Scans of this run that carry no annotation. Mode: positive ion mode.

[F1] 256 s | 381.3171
102.1280 100
103.1304 38
149.0260 7
157.1001 10
173.0999 7
195.1120 8
209.1308 8
251.0462 10
280.0902 7
282.2770 11
349.3206 7
351.3737 48
363.3024 58
364.3462 9

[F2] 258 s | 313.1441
91.0550 71
149.0229 100
205.0855 31
313.1457 54

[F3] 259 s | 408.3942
149.0228 100
167.0330 13
279.1587 9
391.2837 55

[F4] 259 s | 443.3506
59.0631 3
301.1458 3
307.2384 1
309.2438 6
328.2838 1
339.0062 1
383.2903 15
394.3473 2
408.3914 3
426.3163 2
426.3365 1
426.3545 2
426.3885 1
443.3488 100

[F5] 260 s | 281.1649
121.0289 5
149.0238 46
150.0267 65
151.0279 100
206.0896 7
207.0920 15

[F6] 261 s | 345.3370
59.0620 7
155.0278 20
181.0132 14
234.0378 13
241.0772 9
262.9819 12
263.1554 7
285.1689 87
328.0300 8
328.0744 100
328.1001 6
328.2046 8
328.2358 6
345.3332 6

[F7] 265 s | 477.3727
59.0631 12
88.1111 1
102.1291 3
149.0217 3
376.2806 2
391.2797 2
404.3530 2
404.3969 2
436.3140 3
442.3337 3
442.3687 2
460.2838 2
460.3574 4
477.3754 100

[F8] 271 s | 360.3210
105.0334 4
163.0754 19
239.2379 22
256.2632 42
301.1407 5
316.2837 8
343.1548 5
360.3232 100

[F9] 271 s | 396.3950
59.0626 100
379.2484 4
379.3574 6
396.3960 97

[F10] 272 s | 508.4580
88.1141 2
89.0599 3
118.0886 2
118.1211 3
230.2493 2
435.2279 3
490.4105 4
491.2873 6
491.3092 5
491.4367 51
508.4648 100

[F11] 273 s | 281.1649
149.0228 56
150.0267 82
151.0275 100
206.0912 6
207.0893 15
281.1660 20

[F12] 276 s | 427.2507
121.1002 2
136.1212 3
147.1187 3
162.1384 2
164.9854 15
174.1456 2
178.9996 24
192.1796 2
231.2122 3
247.0643 13
261.0714 2
409.3784 6
410.3495 3
427.2526 100

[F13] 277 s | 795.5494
184.0719 4
311.2595 57
387.2894 40
405.3341 5
413.2697 4
517.4680 40
612.4606 4
612.4882 6
654.4869 8
737.4973 100
777.5185 9
778.4913 4

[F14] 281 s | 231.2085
59.0628 13
77.0376 7
95.0847 12
117.0760 6
119.0944 6
123.1143 9
145.0716 6
149.1346 10
158.0271 7
171.1016 4
187.0355 7
214.1499 12
231.2116 100

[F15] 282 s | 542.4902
100.1137 28
196.9810 4
222.9995 13
225.0067 21
235.0284 6
253.0356 5
269.2017 9
441.2917 12
475.4246 12
507.3295 20
507.3596 10
525.3431 6
525.4004 6
542.4866 100

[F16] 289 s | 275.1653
57.0686 26
59.0641 28
98.9732 71
113.9571 37
128.9543 100
154.9840 29
174.1344 48
191.1032 24
214.9556 32
240.1230 27
256.9578 35
256.9706 28
257.2676 49
275.1628 70

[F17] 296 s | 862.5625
361.2735 24
363.2877 80
385.2729 62
387.2895 36
585.4825 21
673.5163 6
827.4831 4
827.5299 19
845.5397 42
862.5696 100

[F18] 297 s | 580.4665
59.0631 17
253.2142 7
255.2362 11
281.2429 11
283.2610 8
301.1411 100
302.1447 95
527.4858 5

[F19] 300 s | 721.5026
184.0742 5
285.2420 7
311.2586 52
313.2733 57
339.2906 5
392.2875 3
536.4796 18
549.4899 4
606.5509 3
661.4678 3
685.4966 3
703.4996 10
703.5402 4
721.5075 100

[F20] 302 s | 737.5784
184.0726 19
185.0733 1
459.4419 1
497.3425 1
677.4460 1
679.5127 15
737.5717 100

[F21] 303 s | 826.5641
184.0730 12
325.2746 15
339.2899 11
373.2714 8
387.2874 11
549.4880 100
641.5048 5
808.5790 19
809.5255 22

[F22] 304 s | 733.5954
184.0731 26
548.4730 4
675.5425 100

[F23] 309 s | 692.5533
184.0730 22
301.1412 5
302.1436 4
385.2703 1
413.2661 11
414.2703 18
577.5170 12
639.4944 1
657.3658 1
657.5142 2
675.4988 2
675.5675 1
690.3260 1
692.5560 100

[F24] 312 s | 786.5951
184.0729 12
367.3346 3
385.3396 4
385.3589 2
402.3717 4
601.5190 3
645.5436 1
701.5643 3
728.5209 23
728.5726 2
768.5200 2
768.5515 2
768.5751 5
786.5851 100

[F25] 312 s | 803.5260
184.0727 28
311.2566 7
339.2880 81
378.3078 5
385.2748 27
413.2662 64
785.5112 16
785.5888 3
786.5128 4
803.5327 100

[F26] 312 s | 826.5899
184.0720 9
325.2736 5
339.2907 4
373.2703 2
387.2806 2
549.4866 49
643.5392 2
808.5801 21
809.5286 9
826.5873 100

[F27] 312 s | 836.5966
184.0720 12
576.5048 14
778.5366 100
836.5961 47

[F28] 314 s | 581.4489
59.0608 8
72.0484 7
100.0417 14
266.1334 8
301.1352 13
301.1500 15
302.1479 26
303.1460 34
425.3436 6
536.4093 12
536.4373 51
563.5097 18
564.4290 100
579.6404 5

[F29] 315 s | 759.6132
184.0732 20
574.4943 8
618.5180 5
701.5581 100

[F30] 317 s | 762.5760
184.0730 15
704.5234 100
762.5757 22

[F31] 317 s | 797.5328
184.0724 4
339.2898 78
361.2738 38
519.4905 81
612.5127 9
739.5705 5
779.5321 7
797.5275 100

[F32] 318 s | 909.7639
519.4878 100
649.5199 35
851.6159 7
892.5894 5
909.7573 7

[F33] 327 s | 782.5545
184.0724 6
207.9983 3
311.2972 2
313.2789 1
339.2826 1
504.4373 1
522.5255 10
597.4891 11
620.4989 14
623.5183 1
641.5114 5
721.5123 1
764.5209 3
782.5544 100

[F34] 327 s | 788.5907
184.0732 14
599.5038 8
730.5389 100
788.5909 19

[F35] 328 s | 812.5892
184.0730 13
625.5151 13
626.5225 17
627.5270 91
754.5401 100

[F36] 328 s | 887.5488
184.0740 6
339.2887 7
340.2972 5
609.5233 4
610.5250 23
625.5143 20
626.5248 34
627.5240 100
804.5426 12
804.5750 8
869.6446 4
870.5661 6
887.5602 49

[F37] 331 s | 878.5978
184.0735 31
601.5208 100
861.5469 16

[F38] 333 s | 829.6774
184.0732 17
185.0767 1
339.2937 1
552.5016 1
742.4417 1
769.4693 1
771.5150 5
811.5612 1
811.6241 2
811.6777 1
829.6770 100

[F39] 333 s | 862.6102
184.0729 10
804.5552 100
862.6093 31

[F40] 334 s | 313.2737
57.0730 1
91.0554 18
95.0861 1
149.0228 23
205.0846 7
239.0741 1
239.2398 2
257.2480 3
313.2727 100

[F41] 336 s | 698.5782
262.2528 39
280.2635 4
500.4840 14
518.4940 51
536.5032 7
680.5458 100

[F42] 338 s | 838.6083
184.0730 11
653.5427 5
780.5540 100
838.6047 23

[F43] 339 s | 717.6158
184.0733 100
699.5792 20

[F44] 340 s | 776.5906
339.2904 99
340.2945 100
604.5374 7
718.5414 17
758.5409 9

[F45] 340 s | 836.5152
651.5356 100
695.5032 23

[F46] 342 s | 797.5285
184.0738 5
185.0737 1
339.2857 8
340.2913 2
341.2952 1
343.2990 1
361.2735 2
459.2465 27
797.5358 100

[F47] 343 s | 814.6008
184.0734 15
628.5344 3
629.5461 8
673.5058 3
756.5560 59
814.5891 100

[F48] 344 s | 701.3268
184.0733 100
520.4980 9
560.4547 6
560.4872 19
603.5269 7
683.5626 7

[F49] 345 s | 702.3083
184.0721 100
282.2735 7
561.5117 6
684.5261 10
684.5704 5
685.5482 18
685.5707 5

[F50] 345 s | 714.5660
184.0731 35
542.4899 19
573.4901 42
666.4841 31
667.4932 7
703.5732 100
704.5798 19

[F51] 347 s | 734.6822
184.0737 40
549.4890 100
734.6807 71

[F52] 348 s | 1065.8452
184.0732 15
542.4901 5
666.4831 12
703.5773 100
704.5830 21
725.5577 66
726.5634 13
1065.8511 22

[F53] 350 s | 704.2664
125.0001 8
184.0729 100
185.0753 43
686.5681 20
702.3306 9

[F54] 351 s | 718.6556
184.0738 100
282.2805 4
520.5104 4
538.5196 43
556.5313 79
575.5071 4

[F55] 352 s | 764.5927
184.0738 8
577.5204 16
578.5250 21
579.5269 100
623.5044 45
706.5403 37

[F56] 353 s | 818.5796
184.0734 13
339.2898 32
365.3062 32
629.5403 3
783.5534 5
801.5624 13
818.5736 100

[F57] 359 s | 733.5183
124.9997 10
184.0725 100
185.0750 45
731.2180 15

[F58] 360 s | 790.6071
184.0732 15
605.5422 12
649.5204 4
732.5539 100
790.5975 21

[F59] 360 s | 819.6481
184.0731 13
732.5543 100

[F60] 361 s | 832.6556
184.0727 100
732.5555 59

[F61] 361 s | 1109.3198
184.0734 7
695.4608 7
732.5556 66
733.5632 17
754.5341 100
755.5400 18
1109.3151 23

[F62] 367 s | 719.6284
184.0738 100
185.0764 31
186.0784 14
701.5873 7

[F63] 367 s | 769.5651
184.0729 65
185.0771 11
597.4884 16
628.5233 4
628.5457 4
721.4769 12
751.5387 6
758.5714 100
759.5751 34

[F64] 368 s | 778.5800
184.0737 26
339.2908 3
340.2971 4
341.3033 4
342.3101 4
593.5529 34
623.5081 2
637.5197 21
720.5527 49
758.5709 53
778.5686 100

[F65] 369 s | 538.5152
252.2688 5
264.2688 78
282.2813 9
502.5005 10
520.5079 100

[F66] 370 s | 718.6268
184.0739 100
185.0766 21
700.5818 7

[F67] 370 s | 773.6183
184.0736 23
385.2750 10
386.2765 11
388.2578 6
389.2654 5
549.4893 5
632.5173 6
720.5474 1
755.5190 1
773.6161 100

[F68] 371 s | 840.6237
184.0732 11
653.5469 11
654.5535 19
655.5571 100
699.5363 4
782.5696 92

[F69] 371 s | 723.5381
184.0731 30
185.0759 12
186.0777 9
359.2596 74
360.2624 100
361.2726 18
362.2718 30
363.2490 11
364.2618 56
365.2646 53
482.2660 6
483.2729 9
582.4970 73
705.5029 9

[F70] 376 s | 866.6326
184.0724 18
808.5839 100
866.6271 83

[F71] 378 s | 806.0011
184.0735 60
601.5221 6
617.5560 8
623.5010 31
746.5705 8
747.4959 30
747.5736 100
748.5728 74

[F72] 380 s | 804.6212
184.0738 14
746.5717 100
804.6140 41

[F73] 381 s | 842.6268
184.0736 16
657.5688 1
784.5866 18
839.9370 1
842.6263 100

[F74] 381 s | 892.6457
184.0732 13
834.6017 49
892.6451 100

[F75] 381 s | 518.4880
159.0658 4
256.2635 4
262.2553 51
264.2681 6
280.2629 8
381.2968 6
483.3706 3
500.4828 11
501.3682 2
518.4897 100

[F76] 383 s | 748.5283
184.0733 13
185.0759 3
359.2572 20
361.2740 14
364.2589 2
385.2735 5
388.2608 9
390.2760 13
482.2639 2
484.2838 1
563.5383 3
607.5091 16
730.5203 2
748.5378 100

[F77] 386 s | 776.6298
184.0726 9
577.5208 8
591.5347 100
635.5475 16
718.5693 26

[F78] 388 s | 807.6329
184.0735 26
622.6122 2
734.5699 5
749.6215 3
807.6351 100

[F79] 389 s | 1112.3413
184.0731 9
697.4747 6
734.5693 94
735.5748 22
756.5512 100
757.5563 25
1112.3402 29

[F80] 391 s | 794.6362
184.0738 100
605.5518 70
651.5350 7
652.5358 12
653.5437 87
736.5743 12
777.5665 5

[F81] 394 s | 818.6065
184.0736 22
760.5877 100
818.6132 89

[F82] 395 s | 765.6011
184.0733 6
185.0753 4
186.0777 5
187.0796 2
341.3041 1
579.5392 2
580.5355 22
624.4960 1
625.5164 18
765.6000 100

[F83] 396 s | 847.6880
184.0727 11
760.5856 100

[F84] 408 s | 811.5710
184.0727 100
185.0759 24
809.0207 5

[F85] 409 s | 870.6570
184.0732 14
787.6011 2
812.6147 49
870.6595 100

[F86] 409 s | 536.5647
252.2684 3
264.2689 27
279.3189 2
280.3223 30
281.0510 8
282.0548 4
282.2801 2
298.3312 3
341.0177 2
415.0340 4
503.1094 4
506.5451 4
518.5491 7
536.5615 100

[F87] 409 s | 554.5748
264.2689 39
280.3221 36
282.2806 5
298.3340 4
518.5530 9
536.5638 100
554.5699 24

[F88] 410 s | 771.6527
184.0733 100
185.0763 9
603.5369 9
628.5408 10
629.5400 7
630.5429 61

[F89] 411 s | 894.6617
184.0732 11
836.6099 19
894.6594 100

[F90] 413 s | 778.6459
184.0728 16
414.3086 5
637.5609 53
720.5910 100

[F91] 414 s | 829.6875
184.0730 88
465.3462 28
604.5364 6
605.5436 15
644.5728 9
687.6025 5
688.5959 100
746.6077 27
771.6074 13
811.6717 11

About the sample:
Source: Mus musculus
Material: macrophages
Genotype: RAGE knockout
Treatment: adipocyte conditioned medium, palmitate + oleate
Method: QTOF positive mode
Study: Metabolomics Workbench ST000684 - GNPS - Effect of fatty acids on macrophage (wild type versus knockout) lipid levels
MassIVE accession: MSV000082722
